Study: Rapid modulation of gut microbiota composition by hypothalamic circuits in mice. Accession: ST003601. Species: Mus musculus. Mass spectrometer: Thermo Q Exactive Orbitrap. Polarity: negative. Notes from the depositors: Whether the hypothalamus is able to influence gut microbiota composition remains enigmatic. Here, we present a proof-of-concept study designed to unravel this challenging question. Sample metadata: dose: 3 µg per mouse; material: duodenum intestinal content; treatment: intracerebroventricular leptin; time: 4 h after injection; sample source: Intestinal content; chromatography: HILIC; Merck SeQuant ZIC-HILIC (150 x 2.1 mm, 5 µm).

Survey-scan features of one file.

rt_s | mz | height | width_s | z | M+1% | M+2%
357 | 91.0135 | 5.8e4 | 137 | - | - | -
361 | 91.0285 | 1.1e5 | 20 | - | - | -
361 | 91.0159 | 3.4e4 | 26 | - | - | -
364 | 312.9992 | 5.4e5 | 17 | 1 | 11 | -
364 | 229.0034 | 4.3e5 | 26 | - | - | -
364 | 229.0020 | 3.6e5 | 17 | - | - | -
364 | 183.0051 | 6.0e4 | 53 | - | - | -
367 | 286.0026 | 5.6e5 | 17 | - | - | -
367 | 128.0705 | 5.5e5 | 17 | - | - | -
367 | 128.3213 | 1.4e5 | 13 | - | - | -
367 | 271.9031 | 7.9e4 | 13 | - | - | -
367 | 453.3049 | 3.9e4 | 46 | - | - | -
370 | 336.1126 | 1.6e5 | 13 | - | - | -
374 | 417.1196 | 6.6e5 | 10 | - | - | -
374 | 718.3610 | 4.1e5 | 10 | - | - | -
374 | 528.2630 | 2.9e5 | 20 | - | - | -
374 | 173.0576 | 2.7e5 | 13 | - | - | -
374 | 266.0627 | 2.4e5 | 13 | - | - | -
374 | 239.0443 | 2.1e5 | 13 | - | - | -
374 | 182.9975 | 1.6e5 | 20 | - | - | -
374 | 204.0341 | 7.5e4 | 43 | - | - | -
377 | 555.2738 | 9.0e5 | 13 | - | - | -
377 | 68.9958 | 5.8e5 | 33 | - | - | -
377 | 226.9969 | 2.6e5 | 23 | - | - | -
377 | 254.0153 | 1.5e5 | 26 | - | - | -
377 | 229.0062 | 1.0e5 | 40 | - | - | -
377 | 90.9900 | 4.0e4 | 76 | - | - | -
380 | 525.2689 | 9.0e4 | 16 | - | - | -
380 | 513.9704 | 8.6e4 | 26 | - | - | -
380 | 514.5893 | 6.3e4 | 26 | - | - | -
380 | 313.2385 | 4.8e4 | 40 | - | - | -
380 | 144.9930 | 3.9e4 | 20 | - | - | -
384 | 514.2451 | 7.6e5 | 20 | - | - | -
384 | 361.1188 | 3.6e5 | 10 | - | - | -
384 | 507.2734 | 2.8e5 | 13 | - | - | -
384 | 706.3133 | 1.7e5 | 16 | 1 | 37 | -
384 | 144.9246 | 1.5e5 | 16 | - | - | -
384 | 280.6218 | 1.0e5 | 13 | - | - | -
384 | 92.0106 | 5.1e4 | 26 | - | - | -
384 | 433.2364 | 4.9e4 | 17 | - | - | -
384 | 164.0520 | 3.8e4 | 43 | - | - | -
384 | 144.0678 | 3.3e4 | 50 | - | - | -
384 | 84.9912 | 3.2e4 | 43 | - | - | -
384 | 91.0183 | 3.2e4 | 43 | - | - | -
384 | 131.0726 | 3.0e4 | 43 | - | - | -
387 | 774.5469 | 3.4e5 | 13 | 1 | 40 | 22
387 | 216.0994 | 2.5e5 | 13 | - | - | -
387 | 91.0101 | 1.1e5 | 46 | - | - | -
387 | 100.9345 | 4.2e4 | 26 | - | - | -
387 | 127.0162 | 4.0e4 | 50 | - | - | -
387 | 118.0173 | 2.7e4 | 20 | - | - | -
390 | 222.0810 | 4.0e5 | 17 | - | - | -
390 | 746.5143 | 3.5e5 | 13 | 1 | 61 | -
390 | 750.5478 | 2.8e5 | 17 | 1 | 49 | -
390 | 514.2336 | 2.8e5 | 20 | - | - | -
390 | 518.2850 | 2.4e5 | 23 | - | - | -
390 | 514.3479 | 1.7e5 | 23 | - | - | -
390 | 91.0092 | 1.5e5 | 69 | - | - | -
390 | 748.5312 | 1.4e5 | 17 | 1 | 40 | -
390 | 514.3584 | 1.4e5 | 23 | - | - | -
390 | 128.8252 | 1.3e5 | 23 | - | - | -
390 | 80.9655 | 6.9e4 | 56 | - | - | -
390 | 305.0449 | 5.3e4 | 20 | - | - | -
390 | 168.9823 | 4.8e4 | 17 | - | - | -
390 | 106.0057 | 3.3e4 | 36 | - | - | -
390 | 125.0368 | 3.3e4 | 27 | - | - | -
394 | 508.2218 | 5.5e5 | 10 | 1 | 22 | -
394 | 722.5150 | 4.6e5 | 13 | 1 | 35 | -
394 | 483.2734 | 3.5e5 | 13 | - | - | -
394 | 140.9874 | 4.4e4 | 33 | - | - | -
397 | 790.5413 | 4.8e5 | 13 | 1 | 40 | -
397 | 762.5108 | 3.3e5 | 10 | - | - | -
397 | 764.5261 | 2.8e5 | 17 | - | - | -
397 | 885.5521 | 1.6e5 | 17 | 1 | 49 | -
397 | 161.0102 | 1.5e5 | 13 | - | - | -
397 | 192.0344 | 4.4e4 | 23 | - | - | -
403 | 740.5242 | 4.4e5 | 13 | - | - | -
407 | 714.5096 | 7.6e5 | 10 | - | - | -
407 | 302.5988 | 3.5e5 | 13 | - | - | -
407 | 857.5208 | 1.4e5 | 26 | 1 | 44 | -
414 | 68.9958 | 3.6e5 | 13 | - | - | -
417 | 833.5200 | 9.4e5 | 13 | 1 | 35 | -
417 | 861.5524 | 4.8e5 | 13 | 1 | 40 | -
417 | 513.9807 | 2.2e5 | 19 | - | - | -
417 | 859.5342 | 7.9e4 | 16 | - | - | -
420 | 91.0019 | 6.7e5 | 59 | - | - | -
420 | 128.8252 | 4.9e5 | 19 | - | - | -
420 | 91.9904 | 3.4e5 | 20 | - | - | -
420 | 513.9654 | 3.3e5 | 19 | - | - | -
420 | 496.2704 | 2.3e5 | 19 | - | - | -
420 | 498.2498 | 1.4e5 | 10 | - | - | -
420 | 79.9560 | 9.8e4 | 16 | - | - | -
420 | 482.2543 | 7.5e4 | 20 | - | - | -
420 | 79.9531 | 6.4e4 | 19 | - | - | -
423 | 514.3476 | 6.9e5 | 16 | - | - | -
423 | 514.5984 | 3.7e5 | 19 | 1 | 25 | -
423 | 723.4805 | 2.4e5 | 16 | 2 | 114 | -
423 | 271.1274 | 1.2e5 | 30 | - | - | -
423 | 79.9548 | 9.9e4 | 16 | - | - | -
430 | 68.9958 | 6.8e5 | 10 | - | - | -
430 | 111.0101 | 6.6e5 | 49 | - | - | -
430 | 112.9891 | 3.9e5 | 52 | - | - | -
430 | 706.3137 | 2.9e5 | 20 | - | - | -
430 | 409.2360 | 8.6e4 | 43 | - | - | -
433 | 132.8691 | 6.5e5 | 10 | - | - | -
433 | 171.0786 | 2.5e5 | 17 | - | - | -
433 | 113.9902 | 1.6e5 | 72 | - | - | -
433 | 183.0042 | 7.4e4 | 30 | - | - | -
436 | 222.0811 | 5.7e5 | 13 | - | - | -
436 | 149.0465 | 5.4e5 | 40 | - | - | -
436 | 358.0451 | 4.4e5 | 13 | - | - | -
436 | 834.5300 | 3.9e5 | 13 | - | - | -
436 | 71.0139 | 3.8e5 | 20 | - | - | -
436 | 541.2647 | 3.4e5 | 13 | - | - | -
436 | 182.9810 | 1.9e5 | 62 | - | - | -
436 | 134.0009 | 8.6e4 | 56 | - | - | -
436 | 121.0057 | 7.8e4 | 59 | - | - | -
436 | 138.0321 | 6.8e4 | 33 | - | - | -
436 | 118.0061 | 6.1e4 | 59 | - | - | -
436 | 150.9927 | 5.1e4 | 13 | - | - | -
436 | 141.0319 | 3.5e4 | 23 | - | - | -
440 | 230.9876 | 5.6e5 | 10 | - | - | -
440 | 289.6171 | 3.1e5 | 10 | - | - | -
440 | 187.0387 | 2.8e5 | 13 | - | - | -
440 | 578.2468 | 2.6e5 | 16 | - | - | -
440 | 168.0149 | 2.3e5 | 20 | - | - | -
440 | 80.9651 | 2.1e5 | 13 | - | - | -
440 | 214.0575 | 1.9e5 | 10 | - | - | -
440 | 190.0551 | 1.3e5 | 33 | - | - | -
440 | 229.0038 | 1.2e5 | 20 | - | - | -
440 | 72.9933 | 8.0e4 | 62 | - | - | -
440 | 164.0398 | 7.8e4 | 13 | - | - | -
440 | 224.1296 | 7.3e4 | 23 | - | - | -
440 | 88.0046 | 4.6e4 | 30 | - | - | -
440 | 293.1760 | 4.5e4 | 26 | - | - | -
440 | 110.0009 | 4.3e4 | 26 | - | - | -
440 | 313.2385 | 3.9e4 | 30 | - | - | -
440 | 136.0163 | 3.7e4 | 33 | - | - | -
440 | 295.2277 | 3.4e4 | 33 | - | - | -
443 | 277.1555 | 4.0e5 | 13 | - | - | -
443 | 126.9237 | 3.9e5 | 17 | - | - | -
443 | 124.9256 | 3.3e5 | 17 | - | - | -
443 | 249.0076 | 2.2e5 | 20 | - | - | -
443 | 782.3682 | 2.1e5 | 13 | - | - | -
443 | 305.0465 | 2.1e5 | 13 | - | - | -
443 | 91.9906 | 2.0e5 | 20 | - | - | -
443 | 425.2770 | 1.8e5 | 17 | - | - | -
443 | 224.7634 | 1.7e5 | 13 | - | - | -
443 | 254.9334 | 1.7e5 | 17 | - | - | -
443 | 241.9803 | 1.5e5 | 23 | - | - | -
443 | 133.0201 | 1.4e5 | 23 | - | - | -
443 | 146.0471 | 1.3e5 | 59 | - | - | -
443 | 137.0257 | 5.4e4 | 33 | - | - | -
443 | 84.9912 | 4.7e4 | 33 | - | - | -
443 | 177.0416 | 4.2e4 | 30 | - | - | -
443 | 112.9905 | 4.2e4 | 26 | - | - | -
443 | 115.0414 | 3.8e4 | 66 | - | - | -
446 | 91.0074 | 8.9e5 | 30 | 1 | 7 | 9
446 | 786.5318 | 7.7e5 | 16 | 1 | 51 | 14
446 | 254.9510 | 7.4e5 | 17 | - | - | -
446 | 256.9490 | 6.7e5 | 17 | - | - | -
446 | 210.0447 | 2.8e5 | 13 | - | - | -
446 | 222.7652 | 2.5e5 | 13 | - | - | -
446 | 133.0114 | 1.9e5 | 16 | - | - | -
446 | 252.9354 | 1.9e5 | 13 | - | - | -
446 | 428.0137 | 1.7e5 | 17 | - | - | -
446 | 308.6352 | 1.5e5 | 13 | - | - | -
446 | 220.7674 | 1.2e5 | 13 | - | - | -
446 | 208.0656 | 9.0e4 | 23 | - | - | -
446 | 172.0265 | 7.6e4 | 30 | - | - | -
446 | 182.0468 | 4.9e4 | 33 | - | - | -
446 | 133.0569 | 4.3e4 | 30 | - | - | -
446 | 218.1038 | 4.3e4 | 23 | - | - | -
446 | 144.0314 | 3.9e4 | 30 | - | - | -
446 | 313.0983 | 3.6e4 | 30 | - | - | -
446 | 174.0418 | 3.6e4 | 33 | - | - | -
449 | 266.0879 | 8.7e5 | 13 | 1 | 27 | -
449 | 105.0204 | 8.1e5 | 30 | - | - | -
449 | 283.0783 | 6.7e5 | 17 | - | - | -
449 | 178.8162 | 5.6e5 | 13 | - | - | -
449 | 176.8182 | 3.7e5 | 13 | - | - | -
449 | 302.0068 | 2.5e5 | 13 | - | - | -
449 | 90.9815 | 2.3e5 | 36 | - | - | -
449 | 91.0282 | 2.3e5 | 13 | - | - | -
449 | 180.8139 | 2.2e5 | 10 | - | - | -
449 | 184.9936 | 1.4e5 | 69 | - | - | -
449 | 121.0308 | 9.9e4 | 59 | - | - | -
449 | 162.9836 | 8.2e4 | 59 | - | - | -
449 | 125.0006 | 7.7e4 | 46 | - | - | -
449 | 196.0552 | 7.3e4 | 59 | - | - | -
449 | 117.0571 | 7.1e4 | 59 | - | - | -
449 | 383.0474 | 5.9e4 | 23 | - | - | -
449 | 164.0520 | 5.1e4 | 33 | - | - | -
449 | 116.9084 | 5.0e4 | 30 | - | - | -
449 | 155.0475 | 4.9e4 | 23 | - | - | -
449 | 221.0016 | 4.1e4 | 20 | - | - | -
449 | 191.0108 | 3.9e4 | 30 | - | - | -
453 | 229.9977 | 9.2e5 | 66 | - | - | -
453 | 80.9753 | 6.5e5 | 95 | - | - | -
453 | 277.0652 | 5.0e5 | 13 | - | - | -
453 | 207.9948 | 3.1e5 | 13 | - | - | -
453 | 360.1959 | 2.5e5 | 13 | - | - | -
453 | 256.0593 | 2.4e5 | 13 | - | - | -
453 | 210.9839 | 2.2e5 | 69 | - | - | -
453 | 318.9631 | 2.2e5 | 29 | - | - | -
453 | 182.9975 | 1.9e5 | 42 | - | - | -
453 | 124.9562 | 1.8e5 | 33 | - | - | -
453 | 83.0256 | 1.8e5 | 56 | - | - | -
453 | 130.9313 | 1.4e5 | 52 | - | - | -
453 | 338.9723 | 1.2e5 | 23 | - | - | -
453 | 158.0834 | 9.2e4 | 88 | - | - | -
453 | 125.0369 | 7.1e4 | 52 | - | - | -
453 | 315.2120 | 6.6e4 | 16 | - | - | -
453 | 178.9782 | 6.5e4 | 33 | - | - | -
453 | 137.0368 | 6.4e4 | 43 | - | - | -
453 | 144.0678 | 6.3e4 | 33 | - | - | -
453 | 244.0049 | 6.2e4 | 23 | - | - | -
453 | 212.0419 | 5.8e4 | 30 | - | - | -
453 | 239.0777 | 5.6e4 | 26 | - | - | -
453 | 122.0260 | 5.2e4 | 30 | - | - | -
453 | 194.1042 | 4.5e4 | 33 | - | - | -
453 | 156.0062 | 4.5e4 | 30 | - | - | -
453 | 467.3015 | 4.4e4 | 30 | - | - | -
453 | 156.0676 | 3.7e4 | 33 | - | - | -
453 | 192.0676 | 3.6e4 | 26 | - | - | -
456 | 128.9343 | 7.1e5 | 59 | - | - | -
456 | 325.0414 | 6.6e5 | 23 | 1 | 12 | -
456 | 135.9722 | 6.6e5 | 56 | - | - | -
456 | 68.9958 | 6.3e5 | 43 | - | - | -
456 | 236.0051 | 6.0e5 | 39 | - | - | -
456 | 208.9863 | 3.1e5 | 39 | - | - | -
456 | 85.0300 | 2.8e5 | 49 | - | - | -
456 | 305.0125 | 2.6e5 | 23 | - | - | -
456 | 413.2771 | 2.5e5 | 16 | - | - | -
456 | 340.2246 | 1.9e5 | 13 | - | - | -
456 | 133.0103 | 1.7e5 | 52 | - | - | -
456 | 320.9599 | 1.3e5 | 23 | - | - | -
456 | 147.0311 | 1.3e5 | 52 | - | - | -
456 | 297.0465 | 1.1e5 | 16 | - | - | -
456 | 185.0231 | 1.0e5 | 30 | - | - | -
456 | 96.9610 | 7.8e4 | 36 | - | - | -
456 | 250.0027 | 6.8e4 | 16 | - | - | -
456 | 168.9822 | 5.9e4 | 26 | - | - | -
456 | 377.2044 | 5.8e4 | 16 | - | - | -
456 | 354.9210 | 5.0e4 | 33 | - | - | -
456 | 178.0524 | 4.8e4 | 33 | - | - | -
456 | 375.2753 | 4.4e4 | 16 | - | - | -
456 | 162.0242 | 3.8e4 | 30 | - | - | -
459 | 227.1407 | 7.8e5 | 20 | - | - | -
459 | 71.0139 | 4.3e5 | 20 | - | - | -
459 | 498.2890 | 4.0e5 | 52 | 1 | 36 | -
459 | 91.0274 | 2.7e5 | 33 | - | - | -
459 | 73.0297 | 1.4e5 | 56 | - | - | -
459 | 79.9571 | 1.2e5 | 16 | - | - | -
459 | 128.0189 | 1.0e5 | 59 | - | - | -
459 | 138.0209 | 8.2e4 | 56 | - | - | -
459 | 100.0049 | 8.0e4 | 49 | - | - | -
459 | 131.0726 | 7.6e4 | 62 | - | - | -
459 | 183.0563 | 4.9e4 | 33 | - | - | -
459 | 114.9916 | 4.6e4 | 36 | - | - | -
459 | 352.9245 | 4.1e4 | 30 | - | - | -
463 | 660.3430 | 8.7e5 | 13 | - | - | -
463 | 204.1247 | 7.3e5 | 16 | - | - | -
463 | 134.8664 | 6.9e5 | 36 | - | - | -
463 | 233.0782 | 6.7e5 | 10 | - | - | -
463 | 261.1276 | 4.9e5 | 26 | - | - | -
463 | 136.8644 | 3.9e5 | 29 | - | - | -
463 | 192.0346 | 3.0e5 | 13 | - | - | -
463 | 66.0097 | 2.8e5 | 43 | - | - | -
463 | 346.1809 | 1.7e5 | 29 | - | - | -
463 | 202.1093 | 1.1e5 | 26 | - | - | -
463 | 154.0157 | 1.0e5 | 42 | - | - | -
463 | 724.4873 | 8.7e4 | 23 | - | - | -
463 | 90.9934 | 8.6e4 | 49 | - | - | -
463 | 742.5397 | 8.5e4 | 29 | - | - | -
463 | 144.9930 | 7.5e4 | 56 | - | - | -
463 | 130.0886 | 7.3e4 | 29 | - | - | -
463 | 766.5412 | 6.2e4 | 16 | - | - | -
463 | 91.0170 | 5.7e4 | 33 | - | - | -
463 | 124.0165 | 5.3e4 | 56 | - | - | -
463 | 73.9708 | 4.5e4 | 56 | - | - | -
466 | 295.6090 | 1.7e5 | 23 | - | - | -
466 | 287.0077 | 1.5e5 | 42 | - | - | -
466 | 127.0162 | 9.7e4 | 56 | - | - | -
466 | 187.0985 | 6.8e4 | 52 | - | - | -
466 | 597.3035 | 6.6e4 | 16 | - | - | -
466 | 138.9719 | 5.6e4 | 52 | - | - | -
466 | 114.0209 | 5.4e4 | 59 | - | - | -
466 | 122.9772 | 4.7e4 | 39 | - | - | -
466 | 385.2236 | 3.9e4 | 36 | - | - | -
466 | 281.2485 | 3.6e4 | 39 | - | - | -
469 | 142.9997 | 8.6e5 | 59 | - | - | -
469 | 174.0178 | 6.9e5 | 13 | - | - | -
469 | 302.9680 | 6.3e5 | 13 | - | - | -
469 | 367.0522 | 5.2e5 | 13 | - | - | -
469 | 690.3190 | 4.6e5 | 13 | 1 | 29 | -
469 | 321.0464 | 3.8e5 | 16 | - | - | -
469 | 304.9650 | 3.7e5 | 13 | - | - | -
469 | 281.0514 | 3.4e5 | 26 | - | - | -
469 | 311.0619 | 2.7e5 | 10 | - | - | -
469 | 336.9291 | 2.4e5 | 13 | - | - | -
469 | 113.0258 | 2.4e5 | 33 | - | - | -
469 | 245.9843 | 1.8e5 | 23 | - | - | -
469 | 193.0362 | 9.6e4 | 56 | - | - | -
469 | 127.0050 | 9.4e4 | 33 | - | - | -
469 | 167.9982 | 8.5e4 | 13 | - | - | -
469 | 152.9875 | 7.5e4 | 49 | - | - | -
469 | 82.9466 | 7.3e4 | 46 | - | - | -
469 | 150.9927 | 5.9e4 | 23 | - | - | -
472 | 571.2897 | 7.8e5 | 16 | - | - | -
472 | 86.0001 | 7.2e5 | 56 | - | - | -
472 | 184.9590 | 4.5e5 | 10 | - | - | -
472 | 175.0382 | 2.3e5 | 16 | 1 | 22 | -
472 | 496.2737 | 1.7e5 | 16 | - | - | -
472 | 124.9563 | 1.7e5 | 29 | - | - | -
472 | 101.0255 | 1.6e5 | 66 | - | - | -
472 | 276.0360 | 1.5e5 | 23 | - | - | -
472 | 273.0200 | 1.5e5 | 39 | - | - | -
472 | 96.0099 | 1.3e5 | 52 | - | - | -
472 | 183.0053 | 8.7e4 | 46 | - | - | -
472 | 222.0270 | 8.6e4 | 66 | - | - | -
472 | 153.0319 | 6.9e4 | 39 | - | - | -
472 | 126.0321 | 6.7e4 | 59 | - | - | -
472 | 187.9426 | 6.2e4 | 46 | - | - | -
472 | 166.0157 | 6.0e4 | 52 | - | - | -
472 | 206.0500 | 5.8e4 | 62 | - | - | -
472 | 140.0365 | 4.7e4 | 56 | - | - | -
472 | 158.0584 | 4.1e4 | 33 | - | - | -
476 | 71.0140 | 6.0e5 | 13 | - | - | -
476 | 485.1121 | 4.1e5 | 13 | - | - | -
476 | 399.2616 | 3.0e5 | 23 | - | - | -
476 | 140.9873 | 2.3e5 | 39 | - | - | -
476 | 207.0518 | 2.0e5 | 23 | - | - | -
476 | 172.0990 | 1.7e5 | 52 | - | - | -
476 | 161.0104 | 1.2e5 | 23 | - | - | -
476 | 248.0776 | 9.8e4 | 20 | - | - | -
476 | 226.0129 | 7.3e4 | 29 | - | - | -
476 | 139.0050 | 7.2e4 | 33 | - | - | -
476 | 138.8613 | 6.5e4 | 33 | - | - | -
476 | 90.9896 | 5.9e4 | 10 | - | - | -
476 | 128.9609 | 5.4e4 | 59 | - | - | -
479 | 231.9319 | 7.5e5 | 16 | - | - | -
479 | 289.6166 | 4.0e5 | 13 | - | - | -
479 | 215.0334 | 3.5e5 | 16 | - | - | -
479 | 190.9293 | 2.9e5 | 23 | - | - | -
479 | 169.0517 | 2.6e5 | 56 | - | - | -
479 | 152.9970 | 1.6e5 | 75 | - | - | -
479 | 133.0210 | 1.6e5 | 26 | - | - | -
479 | 443.2875 | 1.2e5 | 13 | - | - | -
479 | 146.9399 | 1.0e5 | 33 | - | - | -
479 | 190.0552 | 7.9e4 | 13 | - | - | -
479 | 188.0572 | 4.8e4 | 16 | - | - | -
479 | 164.0520 | 4.3e4 | 23 | - | - | -
479 | 133.0564 | 3.3e4 | 16 | - | - | -
482 | 155.0110 | 5.9e5 | 13 | - | - | -
482 | 220.0831 | 4.9e5 | 26 | - | - | -
482 | 256.0594 | 4.1e5 | 13 | - | - | -
482 | 119.0362 | 3.1e5 | 29 | - | - | -
482 | 326.2086 | 2.0e5 | 23 | - | - | -
482 | 485.2978 | 7.8e4 | 16 | - | - | -
482 | 141.9250 | 4.9e4 | 13 | - | - | -
482 | 132.0137 | 4.7e4 | 23 | - | - | -
482 | 173.0576 | 4.3e4 | 16 | - | - | -
482 | 423.2752 | 2.6e4 | 30 | - | - | -
485 | 852.5791 | 6.0e5 | 10 | 1 | 50 | -
485 | 471.2823 | 2.2e5 | 13 | - | - | -
489 | 150.0242 | 3.4e5 | 10 | - | - | -
489 | 411.2614 | 3.4e5 | 13 | - | - | -
489 | 316.6328 | 1.0e5 | 17 | - | - | -
489 | 91.0247 | 3.3e4 | 20 | - | - | -
492 | 348.1932 | 2.7e5 | 17 | - | - | -
492 | 496.3138 | 5.9e4 | 17 | - | - | -
492 | 389.2043 | 5.8e4 | 20 | - | - | -
495 | 179.0571 | 6.6e5 | 17 | 1 | 8 | -
495 | 397.2458 | 6.4e5 | 17 | 1 | 17 | -
495 | 225.0621 | 5.6e5 | 20 | - | - | -
495 | 441.2719 | 2.5e5 | 17 | 1 | 23 | -
495 | 514.3241 | 2.5e5 | 13 | - | - | -
495 | 272.1251 | 1.7e5 | 13 | - | - | -
495 | 256.0939 | 1.0e5 | 23 | - | - | -
495 | 346.1986 | 9.9e4 | 17 | - | - | -
495 | 470.2984 | 9.7e4 | 42 | - | - | -
495 | 143.0361 | 4.8e4 | 20 | - | - | -
499 | 358.1985 | 6.1e5 | 13 | - | - | -
499 | 378.2034 | 1.1e5 | 33 | - | - | -
499 | 89.1765 | 1.1e5 | 13 | - | - | -
502 | 344.2194 | 8.9e5 | 16 | 1 | 15 | -
502 | 332.1651 | 6.0e5 | 13 | 1 | 15 | -
502 | 293.1505 | 3.9e5 | 13 | - | - | -
502 | 372.2145 | 3.3e5 | 26 | - | - | -
502 | 313.1770 | 3.2e5 | 13 | - | - | -
502 | 429.2181 | 1.9e5 | 16 | - | - | -
502 | 429.2722 | 1.3e5 | 26 | - | - | -
502 | 816.5789 | 4.4e4 | 13 | - | - | -
505 | 334.1774 | 8.9e5 | 13 | - | - | -
505 | 184.0754 | 4.5e5 | 16 | - | - | -
505 | 182.0131 | 2.0e5 | 13 | - | - | -
505 | 211.0940 | 1.6e5 | 13 | - | - | -
505 | 455.2485 | 1.5e5 | 23 | - | - | -
505 | 186.0724 | 1.4e5 | 13 | - | - | -
